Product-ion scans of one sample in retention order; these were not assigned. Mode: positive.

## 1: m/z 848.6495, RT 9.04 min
121.103/12 145.036/11 150.007/12 184.071/100 200.948/13 218.920/11 246.985/10 248.879/10 265.250/14 310.024/12 318.864/12 324.899/12 354.048/12 356.194/14 381.771/15 383.762/10 401.061/12 404.908/10 420.870/17 437.912/12 462.710/10 472.260/10 486.914/13 505.011/11 513.846/12 526.783/14 536.822/12 561.332/10 576.132/11 577.808/12 579.023/12 616.348/13 665.590/14 694.757/15 789.578/16 848.648/15

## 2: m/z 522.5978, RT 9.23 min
80.949/7 82.054/6 87.979/8 133.083/5 134.016/8 173.966/6 176.060/7 200.861/6 201.817/4 219.919/7 227.201/5 232.099/6 236.074/4 238.850/7 256.820/7 260.946/7 268.301/7 270.319/5 282.942/5 296.075/6 297.270/6 311.917/4 313.179/6 321.130/6 334.301/5 336.314/4 360.892/5 364.273/6 428.158/5 441.886/6 488.390/5 519.273/5 520.265/5 520.349/4 520.594/9 522.598/100

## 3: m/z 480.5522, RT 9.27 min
88.080/11 101.057/8 134.998/4 139.141/9 149.020/10 158.963/6 181.085/8 184.889/7 202.895/6 223.147/7 226.043/9 226.946/8 242.285/14 242.847/16 245.121/5 257.056/10 270.309/10 309.021/9 329.997/7 337.119/8 339.823/8 343.214/6 346.300/6 346.781/8 361.154/6 395.216/6 413.216/6 413.277/6 415.288/5 418.238/7 441.260/8 457.901/5 459.297/9 462.502/4 465.521/5 480.552/100

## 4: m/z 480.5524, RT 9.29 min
90.980/9 107.891/6 134.016/6 151.046/6 164.933/10 167.108/8 174.116/6 180.068/6 184.886/7 184.983/9 185.884/6 200.904/6 228.266/15 229.270/7 235.178/8 256.257/6 280.976/11 284.104/7 288.794/7 295.146/7 311.297/7 321.683/6 322.825/8 326.177/8 326.917/6 337.099/9 337.274/8 343.126/8 348.282/8 354.989/7 361.233/8 365.139/6 453.708/7 464.514/6 469.575/6 480.552/100

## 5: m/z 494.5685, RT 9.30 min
90.977/10 96.922/10 161.131/8 163.042/11 166.915/8 167.046/10 168.040/11 176.060/10 184.887/19 185.884/11 187.019/13 212.234/10 214.028/8 242.285/7 242.848/11 251.036/9 262.822/9 270.319/10 272.327/10 289.988/10 298.980/10 307.144/12 311.118/7 329.182/6 354.173/8 363.223/10 365.170/9 379.183/7 414.664/9 453.221/9 475.400/9 478.521/9 491.224/9 491.709/7 492.549/8 494.568/100

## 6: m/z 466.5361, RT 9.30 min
133.083/11 133.104/11 138.907/10 151.012/8 151.064/10 168.040/15 180.997/8 184.888/8 196.192/11 211.118/9 222.029/5 228.158/8 233.222/16 239.176/14 240.269/12 242.013/15 242.279/9 242.842/13 242.932/14 309.171/11 322.193/15 325.277/7 329.244/12 337.128/11 341.207/7 362.254/7 395.228/11 397.357/10 412.259/12 423.250/8 449.205/8 449.302/10 464.347/7 466.537/100

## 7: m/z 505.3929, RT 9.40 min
89.059/66 102.064/52 114.060/54 133.093/100 134.882/47 144.077/60 147.015/53 177.109/60 184.882/48 193.196/40 206.889/43 208.890/46 220.978/34 221.143/55 233.026/42 236.165/34 243.933/49 283.952/53 298.982/38 300.810/45 311.839/38 320.859/48 333.189/64 368.236/46 377.211/42 403.857/37 414.962/45 415.254/61 419.119/40 432.434/34 445.860/39 465.258/42 467.864/36 471.984/46 481.278/42 489.809/34

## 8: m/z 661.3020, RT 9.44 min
80.947/8 133.065/20 133.085/9 149.102/12 175.103/9 177.088/53 177.836/8 184.887/8 186.097/9 186.187/10 215.133/8 242.835/10 276.875/8 335.174/8 350.927/11 361.141/8 366.339/10 375.177/8 383.198/10 400.822/8 423.117/9 454.125/9 491.169/8 510.186/16 565.059/9 565.239/9 621.301/22 641.880/15 643.290/100 643.383/9 644.114/9 644.293/28 644.366/8 657.497/10 659.272/10 661.305/8

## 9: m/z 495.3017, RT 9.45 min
108.079/4 175.035/5 176.068/9 177.227/7 184.887/15 185.889/10 186.888/5 189.903/9 200.855/5 220.101/6 226.952/6 231.052/5 242.278/5 264.875/7 264.998/7 271.323/8 272.014/7 283.209/8 302.793/5 303.149/5 306.137/5 307.108/5 331.204/7 335.177/5 346.799/6 354.935/5 362.204/7 363.173/6 363.207/5 387.722/5 392.406/5 394.097/6 465.250/5 492.775/5 493.300/6 495.300/100

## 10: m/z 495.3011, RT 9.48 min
87.977/11 104.008/12 148.041/14 152.027/13 167.015/18 177.116/17 184.888/19 184.909/13 184.974/11 185.889/13 186.885/11 208.910/16 212.002/15 213.008/9 223.881/15 226.944/15 242.291/10 242.845/13 243.843/9 258.818/14 266.843/17 267.291/13 270.309/14 280.849/10 301.087/15 308.126/13 310.844/12 337.854/12 342.378/13 346.794/15 364.178/10 377.167/11 377.233/11 383.896/14 462.283/11 495.301/100

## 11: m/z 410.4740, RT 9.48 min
46.073/14 84.047/9 94.064/17 107.048/16 109.098/10 121.110/16 158.960/12 162.907/13 171.010/14 172.116/12 184.886/14 186.880/8 189.008/12 199.166/6 200.146/14 202.170/12 215.253/9 234.102/13 237.141/12 242.278/11 267.122/9 276.148/8 294.064/6 296.909/10 301.311/6 309.129/9 341.198/14 363.859/7 366.188/8 385.264/8 391.879/8 410.473/100

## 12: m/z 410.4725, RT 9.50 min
80.949/18 109.100/12 121.040/12 123.096/14 136.116/5 164.941/9 172.010/15 172.114/10 176.062/12 182.898/9 186.220/15 197.925/14 198.995/11 199.068/14 206.887/10 210.976/11 292.154/7 295.925/9 301.142/11 332.758/8 370.732/7 385.174/9 407.481/7 410.474/100

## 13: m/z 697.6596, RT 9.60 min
104.128/9 108.088/10 130.121/7 142.901/9 158.960/8 162.056/7 176.128/6 184.888/8 199.014/10 211.086/8 226.952/15 233.027/6 243.022/6 298.341/11 298.973/7 299.957/6 310.879/10 317.883/7 333.070/7 337.270/7 342.772/8 357.912/7 360.323/100 360.403/7 361.331/32 362.355/15 363.196/10 366.979/7 382.798/7 387.042/10 406.759/7 443.313/7 460.187/7 466.920/11 491.334/9 541.324/11

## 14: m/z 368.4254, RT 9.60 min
96.076/11 152.079/9 176.065/13 184.888/10 192.117/4 211.831/6 213.109/9 237.099/5 257.171/10 269.137/7 272.149/11 323.264/11 324.334/8 352.382/5 366.207/6 368.424/100

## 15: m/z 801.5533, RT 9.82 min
147.015/8 155.818/7 157.114/10 163.110/8 176.030/8 176.057/7 177.113/7 184.072/31 190.904/11 193.224/8 195.019/8 202.018/7 208.006/7 210.924/10 216.921/23 219.174/100 220.177/50 233.021/9 254.050/7 264.849/8 281.149/8 300.794/8 319.003/7 337.182/8 341.768/9 344.043/7 352.901/9 388.870/7 400.851/8 485.714/8 495.082/7 497.380/7 509.907/8 530.802/7 670.035/8 783.809/8

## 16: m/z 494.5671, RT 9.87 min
77.008/18 121.064/13 132.987/17 134.023/18 140.066/16 147.014/14 154.983/17 158.960/14 162.048/17 162.998/24 170.034/13 176.062/17 181.088/14 184.889/27 184.990/13 185.886/21 199.997/14 214.176/17 216.925/17 225.066/15 233.017/16 234.775/14 239.145/17 242.850/25 300.804/19 311.110/14 320.180/15 323.911/13 327.312/15 346.784/18 353.312/13 381.318/15 441.798/14 478.490/17 492.560/15 494.565/100

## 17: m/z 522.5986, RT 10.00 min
90.979/6 134.016/5 134.999/7 148.013/5 178.131/6 181.096/5 182.896/6 184.913/8 185.889/5 190.902/6 226.949/5 227.195/5 237.108/8 248.175/6 253.002/5 253.923/5 254.294/6 256.260/5 256.817/6 263.956/7 269.092/5 270.270/12 270.312/12 271.324/6 281.053/5 305.071/5 389.906/5 459.421/5 465.538/7 480.522/19 481.522/11 495.573/5 519.555/5 520.303/5 520.581/6 522.599/100

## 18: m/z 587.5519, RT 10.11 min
109.078/5 110.072/6 112.084/3 121.158/3 139.131/4 158.961/5 162.049/4 162.993/4 172.987/4 180.898/4 184.901/4 210.044/3 216.922/5 217.083/4 219.948/3 226.954/3 244.844/4 245.271/4 254.998/3 265.909/3 298.011/4 302.794/3 307.837/5 307.897/4 308.005/3 337.102/3 374.655/3 374.859/4 375.995/3 383.102/3 387.997/4 434.525/4 473.321/4 567.237/3 584.798/4 587.552/100

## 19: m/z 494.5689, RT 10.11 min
80.951/5 90.978/6 107.968/5 108.995/4 119.984/4 120.986/4 145.177/4 147.006/6 162.996/4 167.000/5 176.065/4 182.893/4 184.883/8 185.888/4 196.047/4 208.891/5 216.925/4 222.978/4 233.923/4 235.043/4 237.105/4 237.209/4 242.282/4 242.842/11 244.844/4 252.877/5 253.041/5 256.263/4 271.314/4 309.106/7 309.131/4 310.107/4 365.221/4 418.384/4 452.375/4 494.569/100

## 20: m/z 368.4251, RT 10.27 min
107.961/6 109.972/6 144.154/6 175.095/6 184.885/5 198.865/4 200.047/2 206.095/4 211.082/5 213.112/7 230.137/7 266.154/6 268.273/7 299.134/6 324.330/6 331.106/5 353.214/3 365.928/4 366.381/6 368.427/100

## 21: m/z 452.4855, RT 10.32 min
90.980/9 115.075/9 134.020/8 135.010/14 158.009/10 158.955/11 162.995/8 168.040/7 176.066/10 184.892/9 189.027/10 195.991/8 198.871/10 213.037/7 216.919/15 218.982/8 228.226/11 254.975/7 255.017/7 279.123/8 292.117/10 302.835/11 310.045/8 337.964/8 338.944/8 340.362/10 344.050/7 348.348/8 395.278/10 396.156/8 411.145/7 443.107/9 447.419/7 450.237/9 450.309/8 452.486/100

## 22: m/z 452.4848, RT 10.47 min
80.950/5 88.080/4 98.072/5 100.074/3 102.091/6 106.070/4 129.890/4 130.124/4 134.016/4 135.005/8 135.118/5 147.018/3 155.965/3 161.038/3 165.040/5 168.039/3 172.169/3 176.070/4 184.886/4 200.199/14 204.063/3 216.923/8 221.171/5 228.232/15 241.046/5 242.285/3 242.839/3 256.259/9 256.814/3 257.260/4 261.010/4 270.277/3 334.120/3 344.135/4 450.335/5 452.484/100

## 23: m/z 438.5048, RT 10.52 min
56.008/7 105.002/11 121.102/8 145.005/11 147.018/8 148.012/7 150.066/9 152.995/7 156.897/8 171.927/6 172.974/9 176.061/8 184.886/17 184.912/9 190.018/9 214.251/15 221.194/6 227.078/7 233.027/10 234.048/8 236.982/6 238.131/6 239.157/7 242.133/6 242.288/11 242.944/8 255.058/7 262.042/7 268.987/8 283.196/10 301.011/5 301.221/7 321.251/6 371.165/7 420.750/6 438.502/100

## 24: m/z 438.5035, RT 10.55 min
47.984/8 92.989/7 96.923/6 104.008/8 130.159/5 132.003/6 132.989/6 143.043/6 147.015/8 149.064/8 152.960/7 153.066/7 158.965/8 159.050/7 176.061/6 184.887/7 186.054/9 186.229/10 186.887/5 187.099/5 187.233/8 192.026/7 195.969/7 198.022/10 200.092/8 214.259/14 218.079/6 227.206/8 242.290/13 271.316/5 294.131/9 315.028/9 335.126/10 373.124/8 375.855/7 438.505/100

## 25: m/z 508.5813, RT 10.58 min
79.025/8 94.972/8 132.986/8 134.020/10 147.996/8 158.960/9 164.935/9 173.023/8 178.967/9 185.883/8 190.021/8 191.022/8 194.200/9 198.857/9 216.921/17 226.942/12 228.229/8 255.060/12 256.260/11 256.303/8 266.917/12 268.309/12 268.820/9 283.286/8 284.297/10 293.947/8 310.822/9 342.996/8 375.204/8 381.064/9 427.401/12 431.235/12 464.396/9 492.549/15 506.526/15 508.581/100

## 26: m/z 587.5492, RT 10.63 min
90.977/10 96.920/7 104.009/10 104.030/10 134.013/11 147.013/13 168.041/15 176.986/11 190.898/7 202.849/8 210.049/7 216.923/11 226.948/9 232.053/7 233.008/7 239.984/8 254.895/10 256.923/10 257.240/7 284.817/9 295.090/10 295.732/12 301.207/8 311.867/8 314.894/7 317.818/8 322.860/10 344.769/10 393.891/9 415.379/8 441.300/8 491.094/10 517.159/9 551.303/7 577.823/7 587.553/100

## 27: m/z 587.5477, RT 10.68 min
55.010/12 90.979/10 109.000/13 132.986/10 133.135/9 149.080/10 158.962/10 160.027/11 176.064/19 177.010/11 184.887/11 191.024/11 193.066/13 208.878/10 214.996/10 216.920/9 218.076/13 218.914/9 268.976/10 270.975/9 274.890/9 282.343/10 284.830/9 297.934/13 301.314/10 304.823/9 315.190/9 329.155/9 342.765/10 358.208/12 358.972/13 369.805/9 425.963/10 457.312/17 585.556/13 587.550/100

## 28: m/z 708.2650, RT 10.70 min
134.018/10 158.963/8 162.998/9 191.974/10 216.922/15 228.930/10 233.026/8 241.196/8 254.830/9 266.859/8 284.988/10 299.025/9 334.933/8 369.080/10 370.977/8 379.960/8 433.116/9 471.190/10 493.424/9 496.334/9 605.230/8 630.893/8 651.206/12 667.239/100 668.241/35 668.733/9 669.236/59 670.237/16 671.200/9 671.243/9 673.466/9 685.256/21 686.274/10 687.247/8 694.359/9 708.260/12

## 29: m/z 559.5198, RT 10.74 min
90.978/25 101.133/11 104.006/30 132.985/18 133.024/15 134.016/13 140.973/11 145.933/12 151.017/13 156.994/11 158.958/11 168.034/15 177.066/11 184.885/11 190.021/17 195.964/11 196.866/10 207.150/11 216.929/17 247.201/11 258.994/10 284.817/11 289.013/13 295.176/11 322.967/12 331.182/11 335.236/14 372.027/12 373.198/15 376.087/13 425.218/13 426.096/14 435.316/14 471.333/11 533.195/14 559.520/100

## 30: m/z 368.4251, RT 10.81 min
80.945/9 104.007/8 118.965/4 128.954/5 195.966/4 230.068/8 272.152/10 299.894/6 324.322/14 334.173/6 366.415/6 366.833/7 368.423/100

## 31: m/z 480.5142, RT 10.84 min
59.070/12 80.953/13 90.978/14 133.090/15 158.898/14 176.072/14 190.031/15 208.889/17 211.150/13 216.921/12 218.920/13 226.952/32 233.072/11 237.010/11 240.265/13 241.064/12 243.164/14 253.140/13 254.052/13 255.045/13 256.835/16 258.933/11 279.043/12 286.978/12 288.874/11 291.227/12 302.831/13 337.109/11 338.395/12 342.768/12 343.247/15 345.183/12 378.129/12 395.013/13 464.526/12 480.514/100

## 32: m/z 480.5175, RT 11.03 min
80.947/9 90.973/8 102.095/11 135.003/7 147.016/8 148.013/8 157.104/8 158.961/15 162.048/9 167.044/9 169.031/8 184.202/8 184.885/10 196.003/9 198.989/9 216.922/8 219.006/9 239.142/9 242.935/7 254.286/25 255.920/7 256.264/14 263.128/7 272.967/7 282.317/7 287.168/8 310.315/8 313.324/11 317.674/7 337.105/9 354.165/9 395.437/7 442.251/11 464.517/16 473.356/10 480.516/100

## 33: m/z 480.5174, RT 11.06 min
80.949/9 90.977/9 126.876/7 135.003/7 147.018/7 158.112/7 158.963/10 167.013/8 171.222/9 176.070/11 195.970/7 208.885/7 211.034/7 213.023/7 216.867/10 216.921/26 218.922/12 226.949/11 231.851/7 239.149/7 244.839/7 246.955/7 254.053/7 254.278/8 255.059/9 266.860/9 275.149/6 279.120/7 282.321/8 283.173/11 286.307/8 301.057/8 337.108/12 345.243/8 384.029/7 480.518/100

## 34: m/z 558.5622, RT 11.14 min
90.976/14 124.086/19 135.000/13 157.123/13 158.968/20 177.060/14 190.004/14 196.863/13 198.891/16 206.890/15 212.002/16 212.225/13 216.925/28 216.953/14 218.916/17 226.951/30 227.207/14 247.977/12 254.056/13 263.867/13 263.944/15 284.914/16 286.023/17 289.930/14 297.047/13 298.019/14 337.098/14 422.161/16 434.363/14 449.857/14 463.759/13 487.143/14 511.506/15 526.966/16 555.878/18 558.563/100

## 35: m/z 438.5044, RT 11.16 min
59.944/8 90.978/9 104.008/13 105.012/13 111.122/8 129.008/9 133.085/12 134.020/11 135.000/10 147.010/13 147.030/8 148.807/10 163.000/11 176.006/8 176.062/11 176.086/11 184.882/8 189.022/12 190.010/10 196.974/11 197.067/10 211.042/11 213.002/12 214.251/10 233.023/10 242.278/20 254.049/12 255.191/12 280.126/9 296.331/11 320.155/11 332.863/12 379.290/9 384.141/10 436.931/12 438.507/100

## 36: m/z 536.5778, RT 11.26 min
80.951/2 90.976/2 97.105/2 149.045/2 162.994/2 174.049/2 176.063/2 177.071/2 179.169/2 184.891/2 188.958/2 189.019/2 195.974/2 216.924/3 218.917/2 234.020/2 254.816/2 255.995/2 282.276/8 282.350/2 283.291/2 284.292/13 300.056/2 300.310/2 311.295/2 312.331/2 324.992/2 353.804/2 358.148/2 359.168/2 368.374/2 492.555/3 515.081/2 520.659/2 532.822/2 536.578/100

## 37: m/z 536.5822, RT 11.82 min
90.977/14 95.091/8 104.012/6 148.970/8 162.049/6 162.997/7 176.057/8 184.972/7 190.016/9 200.862/6 204.914/7 206.895/13 212.232/7 213.982/6 216.919/10 219.923/6 226.956/11 233.031/6 242.923/6 249.066/6 251.096/8 262.952/6 268.301/6 272.928/6 282.280/26 283.273/7 284.293/13 285.097/6 285.295/9 286.302/6 300.300/6 326.343/8 401.000/8 492.577/10 534.596/7 536.583/100

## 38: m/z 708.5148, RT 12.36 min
162.053/5 166.017/6 167.007/6 200.954/7 216.921/6 218.922/8 226.955/5 279.874/6 336.022/5 366.203/5 382.351/6 439.205/10 485.709/5 495.267/55 496.273/15 497.272/9 513.851/5 538.095/6 551.331/76 552.336/33 552.438/6 553.348/11 568.349/6 584.014/8 591.513/5 607.392/100 607.472/8 608.394/60 608.467/13 608.530/6 609.409/6 663.454/85 664.459/54 665.460/14 688.448/5 708.510/9

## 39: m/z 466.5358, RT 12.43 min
82.944/3 107.050/4 135.005/3 147.013/5 148.036/3 158.965/4 161.100/3 162.045/5 163.105/3 176.064/3 184.893/3 188.964/4 199.157/3 200.855/3 204.057/3 213.013/3 214.265/3 215.272/5 232.890/4 242.114/3 242.283/6 243.092/4 243.282/4 253.947/3 265.078/3 266.287/4 270.320/3 271.313/4 329.162/3 368.404/3 392.969/4 443.223/3 450.801/4 457.886/3 464.498/4 466.536/100

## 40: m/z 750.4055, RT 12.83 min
82.950/12 129.878/10 206.892/12 216.921/38 226.950/29 228.984/10 229.011/13 232.905/11 255.985/10 258.926/14 264.853/11 273.071/13 312.046/13 330.853/12 340.002/15 352.802/12 352.901/24 353.931/10 410.761/15 426.752/11 429.125/13 466.996/12 477.380/14 485.288/10 490.878/19 491.887/13 550.910/10 551.513/10 621.511/12 701.195/10 709.377/100 710.398/19 711.385/51 712.374/11 713.615/11 714.018/11

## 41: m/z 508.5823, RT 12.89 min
90.982/14 98.918/16 107.965/16 120.990/12 125.093/15 144.861/17 167.010/17 176.062/13 184.887/13 213.106/10 218.914/14 228.226/11 241.261/20 244.865/16 254.249/21 260.862/22 268.846/16 269.078/14 269.861/10 284.069/12 285.811/10 286.955/10 311.352/17 326.341/11 338.095/12 346.788/16 347.777/10 353.980/13 371.367/15 372.157/11 381.798/14 386.392/17 389.199/10 425.718/12 462.137/11 508.586/100

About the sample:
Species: Homo sapiens
Mass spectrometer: maXis
Sample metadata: method: C18 reversed-phase, positive ESI, maXis qTOF; material: mouth rinse
Title: Cross Sectional CF Sputum Samples
